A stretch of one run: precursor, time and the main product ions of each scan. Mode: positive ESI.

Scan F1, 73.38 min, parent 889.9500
109.102 : 6.2
189.128 : 5.7
203.144 : 4.6
217.121 : 11.1
239.237 : 13.6
259.208 : 7.0
267.268 : 54.0
268.272 : 25.1
295.299 : 38.1
296.305 : 15.1
323.330 : 56.3
324.333 : 34.0
381.879 : 4.4
385.345 : 4.0
499.571 : 5.0
558.743 : 5.5
604.638 : 5.7
605.638 : 9.7
735.798 : 4.7
806.418 : 4.3
871.936 : 19.6
889.962 : 100.0

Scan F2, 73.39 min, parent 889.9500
295.368 : 11.9
534.750 : 4.8
549.878 : 5.7
566.792 : 25.3
567.798 : 15.2
576.895 : 5.5
590.967 : 6.7
594.874 : 15.1
595.843 : 13.7
604.916 : 8.2
605.917 : 19.6
606.781 : 6.8
620.948 : 5.6
622.966 : 23.4
623.987 : 17.7
651.953 : 8.5
834.155 : 13.5
854.175 : 7.7
855.121 : 51.6
871.365 : 18.8
872.211 : 88.5
873.248 : 100.0

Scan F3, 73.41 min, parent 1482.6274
664.732 : 13.3
665.737 : 9.1
818.905 : 89.6
819.908 : 100.0

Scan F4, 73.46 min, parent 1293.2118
584.221 : 5.9
629.973 : 7.3
653.948 : 7.4
680.853 : 49.7
681.797 : 64.7
707.902 : 16.5
708.829 : 100.0
709.913 : 86.3
1042.111 : 5.8
1043.090 : 9.0
1060.131 : 10.0
1081.504 : 6.8
1082.445 : 6.2
1126.248 : 5.7
1165.657 : 6.3
1234.815 : 11.1
1238.425 : 7.0
1248.912 : 5.8
1249.786 : 5.5
1275.895 : 7.7
1276.611 : 31.3
1277.610 : 10.3

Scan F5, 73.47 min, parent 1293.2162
652.859 : 6.5
680.808 : 41.3
682.745 : 3.9
695.127 : 4.6
706.892 : 5.1
708.816 : 100.0
710.902 : 5.4
753.176 : 3.4
1233.475 : 5.4
1235.660 : 3.8
1275.548 : 12.1

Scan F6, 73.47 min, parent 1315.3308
135.130 : 4.5
226.888 : 5.2
239.069 : 4.5
241.163 : 5.5
292.015 : 5.3
357.274 : 5.0
380.768 : 5.0
459.150 : 4.7
527.574 : 4.6
544.178 : 5.4
650.716 : 91.1
651.720 : 92.8
664.732 : 100.0
665.735 : 93.7
816.999 : 5.0
843.312 : 4.8
858.231 : 5.5
946.633 : 4.7
1160.010 : 6.9
1211.188 : 6.0
1276.545 : 4.7
1298.100 : 9.7

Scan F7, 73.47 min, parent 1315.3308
650.965 : 87.3
651.974 : 76.9
664.966 : 100.0
665.987 : 77.1
1255.613 : 4.9
1297.713 : 5.4

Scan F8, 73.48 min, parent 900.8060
664.955 : 100.0
882.262 : 6.4
883.173 : 9.1

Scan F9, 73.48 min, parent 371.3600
147.165 : 61.6
148.133 : 74.2
149.191 : 94.6
177.186 : 51.7
189.235 : 58.9
202.261 : 49.5
203.169 : 46.9
233.262 : 64.4
329.172 : 91.2
353.249 : 100.0

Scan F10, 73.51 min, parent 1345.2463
571.710 : 10.0
665.167 : 23.2
665.984 : 9.7
667.033 : 22.9
678.823 : 11.9
679.978 : 27.8
681.289 : 12.5
682.062 : 22.9
709.776 : 21.1
741.929 : 12.7
743.274 : 10.4
770.139 : 9.2
785.031 : 11.0
786.245 : 9.8
941.574 : 9.0
1010.679 : 10.3
1036.161 : 10.9
1200.091 : 22.1
1234.631 : 15.3
1286.423 : 21.0
1317.276 : 14.4
1328.670 : 100.0

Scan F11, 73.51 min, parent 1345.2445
633.780 : 11.4
665.024 : 24.3
666.043 : 68.3
667.098 : 51.8
678.973 : 61.2
679.976 : 87.9
680.958 : 100.0
682.024 : 51.3
708.976 : 12.8
727.909 : 11.3
736.737 : 16.4
740.006 : 15.7
758.832 : 13.0
784.997 : 13.3
1225.410 : 12.4
1233.673 : 14.6
1285.531 : 12.5
1287.644 : 21.8
1299.841 : 11.0
1309.498 : 10.8
1313.794 : 24.5
1327.437 : 52.9

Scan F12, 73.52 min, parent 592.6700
591.664 : 21.3
592.343 : 0.6
592.385 : 0.6
592.429 : 0.6
592.473 : 0.7
592.512 : 0.6
592.675 : 100.0
592.826 : 0.6
592.864 : 0.6
592.908 : 0.6
592.951 : 0.5

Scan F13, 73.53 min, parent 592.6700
592.198 : 30.2
592.981 : 100.0

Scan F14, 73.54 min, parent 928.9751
872.232 : 3.4
873.234 : 16.2
893.265 : 3.2
894.217 : 12.1
897.212 : 3.1
910.653 : 9.1
911.274 : 47.4
912.232 : 100.0

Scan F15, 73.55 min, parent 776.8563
184.073 : 5.4
216.232 : 1.2
254.284 : 1.0
268.300 : 3.0
272.295 : 12.7
282.316 : 2.3
296.331 : 6.1
300.326 : 24.6
328.358 : 0.8
356.389 : 1.7
758.848 : 3.3
776.858 : 100.0

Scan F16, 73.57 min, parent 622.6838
216.250 : 31.9
267.315 : 19.8
285.239 : 7.9
299.373 : 6.9
301.262 : 12.8
492.821 : 13.5
534.831 : 23.6
564.790 : 9.0
576.867 : 9.0
578.943 : 62.5
604.799 : 100.0
605.882 : 11.7

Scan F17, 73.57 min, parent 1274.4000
352.393 : 6.0
353.396 : 4.0
608.668 : 51.3
609.673 : 90.2
610.676 : 39.6
636.700 : 3.2
637.708 : 6.1
664.732 : 44.1
665.736 : 100.0
666.739 : 53.9
1268.342 : 4.3

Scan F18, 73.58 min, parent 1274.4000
608.876 : 42.8
609.872 : 81.1
610.845 : 38.4
636.909 : 3.6
637.884 : 6.8
639.025 : 3.3
664.984 : 51.8
665.958 : 100.0
666.948 : 58.0

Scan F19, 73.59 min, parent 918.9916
550.863 : 6.0
563.855 : 6.6
578.904 : 4.8
591.745 : 7.4
593.891 : 5.6
594.889 : 15.9
595.917 : 7.4
606.980 : 9.6
619.970 : 4.4
634.949 : 5.3
650.927 : 19.4
652.004 : 5.1
845.218 : 5.3
863.294 : 9.4
866.252 : 11.2
874.308 : 6.4
883.455 : 12.8
884.235 : 100.0
885.165 : 4.7
900.273 : 33.8
901.250 : 97.3
902.215 : 98.3

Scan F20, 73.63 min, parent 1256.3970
652.760 : 28.1
664.922 : 13.4
668.986 : 12.8
669.879 : 32.6
670.665 : 23.5
680.877 : 24.3
681.860 : 22.4
694.834 : 53.4
695.865 : 96.9
696.772 : 31.3
697.675 : 18.0
725.055 : 18.1
1125.394 : 15.1
1141.386 : 14.8
1183.528 : 15.8
1196.865 : 21.0
1197.564 : 75.2
1201.523 : 32.1
1202.893 : 15.3
1225.643 : 13.5
1239.487 : 100.0
1240.479 : 43.9

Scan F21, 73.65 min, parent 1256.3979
534.787 : 3.3
652.914 : 8.8
665.073 : 3.5
666.908 : 7.1
680.822 : 4.7
681.836 : 4.9
694.770 : 56.9
695.840 : 100.0
696.781 : 5.7
723.902 : 6.1
1124.531 : 7.1
1140.629 : 5.0
1182.621 : 4.9
1193.989 : 3.7
1196.464 : 22.9
1198.529 : 3.4
1200.410 : 17.5
1210.110 : 3.6
1220.381 : 3.1
1224.501 : 3.7
1238.595 : 30.6
1239.665 : 9.2

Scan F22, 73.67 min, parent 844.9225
532.896 : 9.2
576.937 : 5.9
588.851 : 14.5
590.903 : 12.2
608.899 : 46.6
659.895 : 9.8
747.126 : 9.3
787.159 : 7.3
809.118 : 8.0
810.157 : 8.2
826.263 : 6.8
827.210 : 100.0
828.182 : 44.4

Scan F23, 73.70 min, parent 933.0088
217.200 : 3.9
578.879 : 5.9
594.952 : 4.9
606.871 : 4.9
634.924 : 4.4
857.368 : 4.3
858.135 : 3.7
870.232 : 4.0
872.320 : 4.6
873.175 : 4.4
875.031 : 4.3
876.230 : 3.3
877.232 : 3.6
880.297 : 15.5
897.606 : 14.1
898.249 : 57.6
914.267 : 13.7
915.242 : 47.2
916.221 : 100.0

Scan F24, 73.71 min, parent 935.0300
95.086 : 45.0
97.101 : 94.6
109.101 : 81.7
116.083 : 40.6
123.117 : 55.8
125.096 : 100.0
125.132 : 45.8
143.107 : 84.5
183.112 : 33.5
217.125 : 38.8
301.122 : 45.5
306.244 : 36.2
307.339 : 45.5
356.388 : 62.8
410.847 : 38.2
420.298 : 32.1
482.936 : 32.4
879.775 : 79.8
896.948 : 44.4
916.937 : 71.4
930.138 : 36.2

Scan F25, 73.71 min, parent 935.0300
880.105 : 7.2
899.343 : 11.3
900.342 : 11.1
916.261 : 6.0
917.303 : 100.0
918.290 : 5.8

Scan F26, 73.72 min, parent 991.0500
577.737 : 15.7
578.702 : 44.6
579.758 : 31.9
592.909 : 34.2
605.841 : 12.5
606.791 : 52.0
607.800 : 40.2
633.795 : 12.5
634.869 : 20.1
635.859 : 22.4
662.849 : 23.0
663.851 : 21.0
688.825 : 37.9
689.872 : 64.3
690.870 : 50.4
691.872 : 75.1
716.985 : 51.1
717.890 : 64.9
935.052 : 62.7
956.389 : 24.1
973.139 : 80.2
974.239 : 100.0

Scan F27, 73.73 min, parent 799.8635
421.689 : 5.9
463.762 : 7.2
547.701 : 12.6
559.916 : 7.8
561.880 : 10.5
575.903 : 9.0
589.897 : 5.4
603.907 : 7.7
631.995 : 6.8
645.992 : 10.7
660.009 : 7.0
667.183 : 12.4
668.124 : 30.1
669.012 : 41.9
674.017 : 8.1
688.137 : 8.7
698.106 : 5.4
702.051 : 6.7
716.127 : 6.4
744.063 : 9.9
770.191 : 5.5
782.066 : 100.0

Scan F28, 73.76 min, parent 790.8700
184.073 : 4.1
272.293 : 0.7
282.316 : 1.5
286.310 : 1.8
296.331 : 1.7
300.326 : 7.6
328.358 : 1.0
338.377 : 0.7
356.389 : 3.5
506.562 : 0.6
534.597 : 5.9
592.675 : 10.1
772.863 : 3.9
790.874 : 100.0

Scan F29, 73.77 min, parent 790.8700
534.836 : 5.9
592.906 : 100.0
605.765 : 16.3
773.034 : 35.0
774.052 : 34.5

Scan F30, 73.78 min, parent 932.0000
550.832 : 5.8
578.886 : 8.3
591.918 : 4.8
632.855 : 5.1
634.895 : 5.8
648.040 : 5.5
648.963 : 3.7
871.511 : 4.3
872.162 : 6.6
874.165 : 5.6
875.139 : 4.4
876.145 : 10.2
879.333 : 5.2
888.325 : 6.0
896.192 : 14.8
897.215 : 47.5
898.022 : 3.5
901.274 : 6.0
902.430 : 3.6
913.381 : 40.7
914.304 : 100.0
915.186 : 87.4

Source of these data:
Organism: Homo sapiens
Instrument: LTQ Orbitrap Velos
Material: primary human airway epithelial cells
Method: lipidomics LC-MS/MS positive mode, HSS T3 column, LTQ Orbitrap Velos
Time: 36 h
Treatment: icMERS-CoV infection
Title: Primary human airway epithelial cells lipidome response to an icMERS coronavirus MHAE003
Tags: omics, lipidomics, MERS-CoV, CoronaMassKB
